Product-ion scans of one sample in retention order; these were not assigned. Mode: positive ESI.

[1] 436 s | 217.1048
91.0546:82 129.1240:79 133.9323:89 140.9966:95 148.0787:98 155.9904:119 159.0061:82 163.9960:131 174.9903:128 180.0185:101 180.0815:107 181.0284:107 193.0132:107 217.1029:999

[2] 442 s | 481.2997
119.0856:142 147.1149:115 161.1364:109 201.1673:97 253.2005:131 255.2117:104 271.2062:171 365.3211:193 366.3225:100 383.3305:521 384.3351:180 401.3499:106 463.2915:155 481.2989:999

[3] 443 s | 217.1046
98.9743:74 117.0716:93 132.9521:93 133.9296:81 158.0136:77 161.0199:71 173.0867:110 174.9614:81 176.9812:155 185.0221:97 194.9852:52 195.0474:81 210.9250:68 217.1037:999

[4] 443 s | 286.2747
110.0679:89 171.0804:100 226.2586:127 227.1543:89 238.9700:86 241.0656:124 243.1701:106 256.1550:134 268.2656:999 269.2674:292 270.2177:106 274.1183:161 282.9392:93 286.2787:817

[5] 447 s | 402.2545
173.1038:176 187.1193:86 188.1320:121 202.1201:126 227.1553:141 344.1754:110 367.2061:117 371.2673:97 372.2050:355 373.2128:192 385.2245:86 388.2369:573 389.2341:93 402.2550:999

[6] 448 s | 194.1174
88.0487:91 135.0434:425 135.1139:82 137.9930:85 152.8950:121 154.9742:85 157.0090:97 161.0314:91 164.0470:121 165.0028:79 167.0683:279 172.9778:140 178.1103:100 194.1156:999

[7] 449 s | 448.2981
184.0744:96 202.1237:94 332.1789:112 372.2082:122 376.2032:94 388.2399:999 389.2413:413 403.2648:139 404.2759:125 405.2750:118 406.2661:89 432.2645:392 433.2674:137 448.2983:779

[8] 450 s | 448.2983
131.0583:93 185.1075:142 187.1059:109 188.0993:95 373.2226:91 388.2393:999 389.2387:196 402.2462:91 403.2614:340 404.2597:168 405.2672:135 432.2643:384 433.2687:184 448.2967:450

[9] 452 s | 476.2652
107.0838:40 119.0857:999 120.0867:63 129.0581:61 135.0799:273 184.0740:34 281.1431:84 282.1422:44 414.9228:32 415.2127:744 416.2161:170 417.2198:38 434.1855:61 476.2705:113

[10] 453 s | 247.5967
107.0864:122 135.0807:575 140.9850:127 149.0560:95 156.0450:130 160.0466:190 169.0524:464 178.0588:312 185.0168:102 205.1088:79 227.0819:305 236.0902:999 245.0960:816 246.0960:194

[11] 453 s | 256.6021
107.0863:412 114.0406:194 119.0845:242 132.9619:262 135.0815:999 136.0859:344 169.0492:213 181.1665:194 191.0185:242 225.1210:165 236.0865:495 245.1034:475 249.0250:209 254.0962:340

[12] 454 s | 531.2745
86.0711:42 116.0718:54 119.0863:999 120.0883:67 133.0654:139 135.0795:61 184.0749:73 263.1256:148 412.0211:46 415.2155:91 470.2443:47 484.2281:44 519.2548:52 529.7650:55

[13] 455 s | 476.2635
104.0610:98 119.0865:774 135.0809:452 162.0194:117 184.0741:272 281.1347:332 308.0918:175 314.0941:98 365.8799:127 415.2116:999 416.2127:270 448.8950:96 468.2652:96 476.2626:413

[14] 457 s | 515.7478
84.0435:66 112.0257:58 116.0133:62 123.1201:103 125.0000:180 162.0224:212 179.0473:123 184.0744:999 233.0579:165 308.0933:704 313.2699:69 362.2045:75 483.9896:70 515.7441:98

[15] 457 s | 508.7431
144.0785:74 179.0482:232 180.0526:120 184.0746:999 308.0908:628 309.0895:120 355.6996:173 381.0674:70 422.9154:84 436.7330:103 448.8885:74 453.2368:72 465.2732:84 477.8782:76

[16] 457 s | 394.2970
155.0868:124 231.0413:120 236.8480:117 248.1058:135 315.9538:117 316.9080:124 327.1678:120 331.0231:120 337.2022:164 351.2806:124 363.1497:117 379.8766:117 392.2656:117 394.2991:999

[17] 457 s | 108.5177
96.0054:387 99.0025:999

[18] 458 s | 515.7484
84.0454:67 124.9998:75 162.0199:121 179.0510:343 184.0733:999 233.0579:77 291.0742:66 308.0940:698 309.0976:133 333.4024:64 362.2019:127 498.2906:71 511.9176:71 515.7446:202

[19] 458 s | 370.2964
85.0289:189 115.0182:119 144.1095:116 147.0827:116 156.9821:112 183.1812:130 218.2064:112 268.2669:309 311.2143:140 331.0269:123 332.1611:179 349.1572:186 362.2131:182 370.2978:999

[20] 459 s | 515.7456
76.0236:96 86.0971:94 125.0002:145 142.0264:101 162.0206:163 170.0293:75 179.0457:295 184.0730:999 185.0781:149 233.0567:80 308.0911:990 309.0927:117 513.3244:78 515.7473:435

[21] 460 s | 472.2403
76.0207:67 124.9984:95 130.0495:60 162.0218:55 177.0326:76 179.0484:128 184.0744:999 233.0577:55 308.0912:359 398.7122:142 463.2374:488 463.7356:224 464.2345:83 472.2396:420

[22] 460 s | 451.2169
84.0440:198 142.0263:999 177.0339:172 179.0483:449 197.0814:272 282.2787:262 308.0954:472 309.0883:170 313.2752:234 371.7274:142 435.3151:635 442.2094:305 448.1349:144 451.2184:246

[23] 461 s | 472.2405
124.9990:55 130.0495:51 162.0221:68 179.0488:282 184.0737:999 185.0774:54 233.0607:60 308.0918:540 309.0920:56 399.2192:53 463.2362:893 463.7390:342 464.2382:93 472.2393:425

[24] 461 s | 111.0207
77.9985:694 79.0014:943 80.0079:430 82.9975:430 84.9947:375 87.0040:444 88.0067:444 89.0185:749 90.0070:319 98.0014:375 99.0147:999 101.0150:402 109.0330:513

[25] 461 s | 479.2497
116.0157:92 124.9988:57 142.0255:73 162.0229:70 177.0343:85 179.0450:76 184.0738:999 308.0909:364 405.7192:112 428.3306:53 470.2415:262 470.7452:201 473.3286:62 479.2497:258

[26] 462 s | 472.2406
162.0218:74 179.0477:209 184.0741:999 185.0750:50 233.0576:61 308.0912:402 309.0907:50 461.1843:62 461.6859:59 463.2350:661 463.7382:278 464.2400:156 469.3110:73 472.2399:299

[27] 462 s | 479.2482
130.0517:61 137.0608:58 142.0283:182 177.9043:54 179.0460:102 184.0736:999 185.0760:50 186.0812:60 233.0592:96 308.0910:408 470.2417:405 470.7400:205 471.2436:49 479.2521:182

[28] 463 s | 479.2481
124.9997:73 130.0507:109 142.0270:74 162.0212:194 170.0278:71 179.0489:215 184.0736:999 185.0752:105 233.0599:117 308.0914:619 405.7186:122 470.2439:804 470.7470:227 479.2457:196

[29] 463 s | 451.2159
142.0278:971 162.0229:363 184.0759:287 245.0607:166 282.2797:218 308.0923:999 309.0969:166 324.0163:156 372.2107:169 415.3210:145 435.3153:722 442.2019:346 442.7024:207 448.1390:162

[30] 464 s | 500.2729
141.0759:45 179.0485:130 184.0747:453 308.0938:144 359.2582:999 360.2604:185 489.2243:151 489.7191:56 490.2508:46 491.2444:188 491.7530:109 497.2442:50 498.2251:359 500.2788:222

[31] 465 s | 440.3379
85.0293:90 145.0575:52 170.8982:31 171.1205:27 184.0737:114 195.1092:31 199.0721:28 235.1071:27 313.2777:32 341.1854:33 359.7485:32 381.8031:34 438.1927:29 440.3357:999

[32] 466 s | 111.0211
77.9985:536 84.9958:149 86.9731:132 87.0059:166 88.0048:999 89.0115:132 92.9848:171 97.0106:552 98.0075:331 99.0161:441 100.0157:298 107.0120:182 109.0220:166

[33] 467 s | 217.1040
89.0585:78 133.9431:109 135.9250:250 157.1002:86 167.0404:125 189.1192:62 195.0013:78 217.1076:999

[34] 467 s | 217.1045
111.9839:67 114.9821:80 116.9841:70 133.9245:73 134.9617:60 141.9952:73 142.9579:70 149.1078:95 175.0590:73 178.1015:121 185.1327:60 193.9891:64 196.0057:95 217.1038:999

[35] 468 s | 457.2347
124.9991:35 130.0525:39 184.0742:537 185.0775:30 341.1953:34 341.7025:32 383.7101:65 384.2031:27 392.7139:198 393.2148:51 393.7232:32 419.7211:31 420.2159:28 457.2348:999

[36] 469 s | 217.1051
122.1088:82 132.9631:85 133.9305:85 146.9951:105 147.0791:88 153.9328:76 156.8894:79 161.0235:74 172.0556:74 193.0011:209 194.9966:110 208.0955:93 210.8904:88 217.1042:999

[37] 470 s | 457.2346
130.0492:77 137.1350:68 142.0288:132 184.0741:999 185.0767:74 308.0977:62 341.2010:72 383.7104:175 384.2103:52 392.7147:130 420.2157:54 425.7263:76 455.1812:112 457.2345:869

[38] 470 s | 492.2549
125.0006:69 130.0484:61 145.0608:55 162.0226:43 165.0911:39 177.0310:46 179.0497:204 184.0734:999 185.0769:75 308.0922:322 418.7274:38 483.2496:197 484.2553:83 492.2494:152

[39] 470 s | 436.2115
111.1177:416 119.0010:416 142.0242:999 155.0162:476 166.1697:654 181.0248:571 184.0750:690 184.9458:440 233.0562:820 257.0948:428 297.8755:619 333.4110:452 423.3147:785 436.2164:761

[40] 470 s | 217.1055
80.9491:72 88.0201:118 133.9550:75 149.0151:50 158.0821:93 174.9577:50 177.0071:81 189.0141:68 194.0770:65 195.0089:56 195.0548:93 217.1044:999

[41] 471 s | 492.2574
162.0220:42 177.0344:44 179.0488:109 184.0731:999 185.0755:31 233.0632:62 308.0904:303 309.0947:32 418.7324:55 483.2494:216 483.7528:120 484.7575:32 485.2658:32 492.2584:136

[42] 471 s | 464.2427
84.0452:55 142.0273:81 162.0227:66 179.0473:50 184.0739:953 185.0767:83 308.0896:98 348.2049:114 348.7031:52 390.7154:322 391.2163:115 391.7143:66 426.7291:92 464.2438:999

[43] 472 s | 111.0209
78.0004:211 78.9995:999 87.0058:462 88.0051:530 88.0207:184 97.0091:238 98.0007:156 99.0141:605 99.9457:177 100.0148:184 101.0261:116 106.0190:469 109.0196:177

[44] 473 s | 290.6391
104.1059:598 118.9192:261 147.0751:336 149.0347:308 162.9478:504 184.0777:999 186.0755:271 201.0295:392 216.9737:299 227.0829:280 250.9513:364 255.0229:318 289.0751:271 289.1250:448

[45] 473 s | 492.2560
124.9987:66 162.0224:66 177.0371:55 179.0481:153 184.0738:999 185.0772:64 233.0599:100 240.1019:64 308.0909:484 346.0332:55 418.7270:98 481.7050:58 483.2505:306 483.7522:93

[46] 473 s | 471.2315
130.0498:220 142.0261:886 162.0218:302 179.0478:226 184.0738:394 185.0703:157 233.0582:199 308.0919:999 313.2759:281 391.7199:413 392.2138:226 400.7245:421 462.2288:383 463.2286:157

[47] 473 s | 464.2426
125.0003:68 142.0276:51 162.0188:45 184.0745:999 185.0777:56 233.0590:47 240.1006:56 256.1024:57 266.9781:43 308.0845:76 339.2093:53 348.7105:51 390.7198:177 464.2427:658

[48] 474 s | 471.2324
130.0506:158 142.0246:446 144.0124:158 179.0478:479 184.0725:788 197.0375:164 308.0909:999 313.2794:161 391.7175:666 392.2192:380 401.2309:190 431.2151:220 462.1904:161 462.2285:270

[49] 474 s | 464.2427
76.0402:118 84.0459:211 124.9998:274 162.0275:154 184.0723:722 185.0787:198 308.0901:236 313.2728:126 375.8928:121 390.7099:239 391.7232:327 400.2213:206 434.8984:126 464.2448:999

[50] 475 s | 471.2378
95.0864:136 130.0477:275 142.0250:311 168.9815:144 177.0395:159 179.0514:252 184.0763:999 185.0759:195 217.2152:184 308.1050:167 391.7216:289 397.7305:113 462.2237:226 462.7321:122

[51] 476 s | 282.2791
86.1006:617 107.0861:595 117.0736:617 137.1331:638 147.1134:999 162.9430:638 173.0102:617 175.1527:617 179.0862:574 184.0688:617 208.1166:659 248.1376:893 261.8972:935 264.2754:914

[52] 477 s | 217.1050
130.9997:116 132.9545:143 133.9277:125 136.9597:99 146.9978:85 151.9372:112 153.9260:125 173.9387:125 174.9907:54 182.1241:143 186.0273:116 194.0648:112 195.0628:134 217.1060:999

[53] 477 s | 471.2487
125.0003:79 130.0532:91 133.1056:82 162.0217:61 179.0500:63 184.0476:61 184.0731:999 185.0791:103 366.0930:58 397.6679:75 397.7310:130 434.7375:72 468.2988:85 471.2493:353

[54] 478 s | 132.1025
86.0979:999 87.0970:60 98.0025:45 109.0259:122 126.9667:47 132.1038:907

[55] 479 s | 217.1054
121.0896:76 124.9888:62 134.8968:112 151.9411:126 157.0122:85 158.0039:89 173.9836:69 175.1263:85 182.9732:60 186.0117:60 189.0241:78 189.1293:62 196.0205:66 217.1055:999

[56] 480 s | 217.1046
92.9010:119 100.9690:102 123.0808:81 130.0186:116 133.9351:67 133.9645:102 151.9404:67 152.9750:116 174.9595:67 185.1154:88 190.1294:74 192.9962:91 213.0336:102 217.1044:999

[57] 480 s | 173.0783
84.9365:136 114.9478:54 131.0253:136 132.1035:161 133.9297:244 146.9986:136 149.9422:161 150.9697:151 151.9640:78 153.9375:112 155.9736:249 157.0915:146 167.0054:171 173.0794:999

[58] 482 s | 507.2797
130.0500:41 161.9885:42 179.0487:210 184.0736:999 185.0776:67 308.0895:475 309.0930:96 345.2382:46 496.2587:46 497.2603:46 498.2744:167 498.7802:107 505.2553:65 507.2856:60

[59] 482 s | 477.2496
95.0839:54 130.0475:56 142.0309:50 184.0751:341 306.2749:92 308.0920:50 337.2735:999 338.2772:282 346.8533:45 403.7315:69 404.7079:44 405.2307:42 475.2654:42 477.2493:184

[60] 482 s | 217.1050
115.9659:97 129.9654:73 133.9287:47 148.0757:83 153.9100:78 163.0128:57 174.9602:60 174.9855:55 176.8378:97 186.0310:86 189.1136:63 203.0965:57 203.1451:83 217.1039:999

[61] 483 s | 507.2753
104.1075:186 116.0193:108 124.9952:163 162.0227:186 184.0729:999 185.0755:181 233.0622:184 308.0909:329 477.6919:117 498.2753:147 498.7753:138 504.3053:117 505.2574:113 505.2794:126

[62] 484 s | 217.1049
128.9854:92 130.9972:74 132.9530:69 133.9242:54 140.0039:60 152.9713:60 174.9038:94 174.9897:63 176.0815:94 177.0111:57 192.9910:60 197.9180:72 201.0328:94 217.1031:999

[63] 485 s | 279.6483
97.0999:117 104.1077:240 112.9916:227 118.9201:258 123.0111:114 126.0110:148 136.9280:172 154.9514:172 162.9491:163 166.0663:249 184.0738:532 209.9488:120 240.1006:999 256.8101:126

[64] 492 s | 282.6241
95.0827:96 118.9188:420 136.9321:999 149.0278:85 154.9422:421 161.9662:74 172.9543:215 184.0705:110 191.0355:88 192.9565:144 210.9664:217 228.9762:190 243.1375:149 252.0963:103

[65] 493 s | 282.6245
118.9224:613 135.0467:139 136.9317:852 154.9404:999 161.9656:139 181.0247:189 184.0728:164 192.9582:172 210.9689:437 227.0627:277 228.9816:172 243.1316:134 254.1014:206 273.1130:139

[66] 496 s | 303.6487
81.0716:220 91.0586:157 104.1064:491 118.9211:325 125.0006:203 136.9303:297 154.9478:183 162.9464:200 180.9590:360 184.0728:999 186.0756:180 240.1004:288 254.9928:157 295.1461:160

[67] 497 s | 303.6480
113.0618:400 136.9301:612 159.0362:375 162.9508:387 163.1476:425 174.1388:375 184.0714:887 186.0189:350 186.2106:812 204.0173:375 212.2356:437 240.1014:999 241.0999:487 285.2293:462

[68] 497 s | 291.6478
81.0698:490 106.0461:627 159.0485:686 176.9586:607 180.9569:490 180.9869:843 182.9837:725 183.9796:529 185.0771:647 188.9212:549 226.8958:509 254.8497:804 254.8715:999 267.1504:509

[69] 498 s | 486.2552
76.0209:89 81.0328:74 125.0010:100 162.0221:102 179.0489:218 184.0736:999 185.0789:68 233.0555:78 308.0892:393 412.7281:67 477.2495:838 477.7528:167 478.2478:117 486.2567:261

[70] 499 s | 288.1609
86.0974:129 104.1080:205 124.9992:87 131.0031:98 162.9461:113 180.9592:122 184.0749:704 240.0402:77 240.1006:999 241.1050:139 268.1487:319 269.1509:112 277.1554:902 286.1559:145

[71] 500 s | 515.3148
86.0974:144 104.1069:139 146.9818:440 162.9470:82 180.9571:51 184.0742:119 239.2352:38 240.0990:134 313.2742:604 314.2743:93 459.2478:414 460.2486:93 478.2601:39 515.3150:999

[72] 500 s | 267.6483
86.0965:334 98.9847:89 104.1056:130 124.9993:229 139.0308:184 162.9467:221 166.0669:174 180.9559:118 184.0744:999 195.9475:95 198.9698:122 240.1000:853 249.1373:85 259.1455:73

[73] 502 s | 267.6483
125.0001:888 135.9226:404 156.8887:434 163.0732:303 163.9495:323 180.9547:323 184.0746:999 196.1489:333 202.8997:706 221.1500:353 229.1444:454 240.0975:757 241.0984:404 241.1432:323

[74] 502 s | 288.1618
118.9192:158 125.0005:242 131.0037:223 162.9483:331 166.0634:420 180.9546:158 184.0747:999 185.0732:163 196.9475:163 240.1039:579 267.8438:242 268.1521:381 277.1549:831 286.3073:331

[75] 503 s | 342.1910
77.0031:57 83.0855:40 124.9999:144 142.0327:70 184.0734:839 185.0767:54 239.2390:55 240.0980:113 258.1161:54 290.6859:33 308.0932:38 313.2721:43 334.9792:33 342.1903:999

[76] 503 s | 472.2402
137.0604:400 142.0271:999 162.0204:360 179.0481:382 184.0743:422 233.0608:293 308.0935:737 384.8678:209 392.7230:195 410.9603:222 433.2371:293 463.2268:249 463.7399:275 464.7361:182

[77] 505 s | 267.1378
118.9213:343 136.9325:999 154.9438:314 156.8876:134 172.9532:191 185.1049:80 192.9604:249 193.9579:93 210.9505:196 210.9697:403 228.8143:78 228.9798:165 256.1337:376 265.1407:120

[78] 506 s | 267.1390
104.1074:238 112.9889:213 118.9198:220 136.9327:999 138.9385:137 154.9401:361 158.0376:126 163.0159:141 180.9603:242 184.0744:462 210.9674:148 225.1173:151 228.9792:357 240.0322:170

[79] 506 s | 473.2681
130.0516:78 184.0740:836 240.0973:97 313.2734:335 406.7269:254 415.1982:90 431.2028:99 433.2330:876 442.7408:157 451.7466:149 470.3296:79 471.2525:999 471.7537:521 473.2702:348

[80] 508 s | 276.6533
97.0968:415 104.1059:298 109.1024:415 136.9323:532 139.0728:389 184.0700:480 199.9434:441 210.9214:337 214.9431:311 222.0189:415 240.0918:324 240.9516:311 256.0028:999 256.0376:441

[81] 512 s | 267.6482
104.1058:999 121.0206:359 136.9338:786 139.0262:415 139.1807:449 162.0099:326 164.9466:337 180.9558:427 184.0737:842 199.9437:449 208.0076:494 221.9682:438 224.1467:337 240.0959:415

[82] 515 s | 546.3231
76.0218:280 125.0007:87 142.0323:175 146.9832:87 162.0209:148 179.0477:196 184.0732:375 233.0580:126 308.0952:112 314.2531:97 342.2445:162 417.2731:175 544.3373:253 546.3254:999

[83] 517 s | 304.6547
79.0572:613 86.0971:658 131.0029:840 165.0929:636 173.1331:658 183.0192:999 184.8829:613 189.1294:681 192.9684:727 201.0490:681 201.9657:658 218.0280:840 228.9884:749 290.1618:704

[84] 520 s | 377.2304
79.0577:39 82.0646:37 97.0886:39 124.9962:44 152.1411:60 172.1364:42 184.0193:39 184.0734:988 185.0764:78 186.0744:50 212.1129:71 228.1575:39 236.1649:68 377.2302:999

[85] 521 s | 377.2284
125.0001:38 184.0731:541 185.0813:50 197.1267:20 198.1414:32 230.1213:19 247.2324:23 258.1052:20 277.1587:20 280.9973:20 325.7301:20 348.6696:19 375.2122:28 377.2285:999

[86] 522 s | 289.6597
86.0960:148 125.0023:195 136.9297:136 149.1309:186 184.0714:443 199.9418:151 214.9400:118 237.9944:234 240.1027:999 241.1018:183 256.0012:210 266.9489:151 277.1577:201 281.1654:275

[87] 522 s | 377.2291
83.0834:29 86.0971:50 104.1068:28 119.0828:29 125.0001:32 180.1338:25 184.0735:780 185.0766:41 218.2253:28 230.1136:26 231.1697:25 368.7156:29 375.2644:26 377.2280:999

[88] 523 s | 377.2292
122.0979:39 124.9977:108 129.9038:48 151.0544:36 152.1459:53 180.1394:48 184.0737:987 198.1490:42 210.1482:58 228.1574:52 313.2792:46 332.1382:36 368.7094:69 377.2282:999

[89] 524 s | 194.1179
107.0543:78 113.9756:65 117.0095:143 135.0451:306 152.9317:98 159.9703:78 194.1201:999

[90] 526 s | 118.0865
94.9407:30 118.0861:999

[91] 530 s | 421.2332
85.0270:75 88.0422:52 146.9804:50 184.0739:128 221.0528:63 269.0734:56 321.1460:344 322.1486:45 371.2827:83 374.2732:48 380.2654:95 382.2301:50 419.1816:291 421.2330:999

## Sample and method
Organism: Mus musculus
Acquired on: Bruker impact HD (Q-TOF)
Study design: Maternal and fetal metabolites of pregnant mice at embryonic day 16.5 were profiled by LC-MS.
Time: embryonic day 16.5
Title: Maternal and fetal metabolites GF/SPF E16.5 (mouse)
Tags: Fetomaternal, Germ-Free, Pregnancy, Microbiome
MassIVE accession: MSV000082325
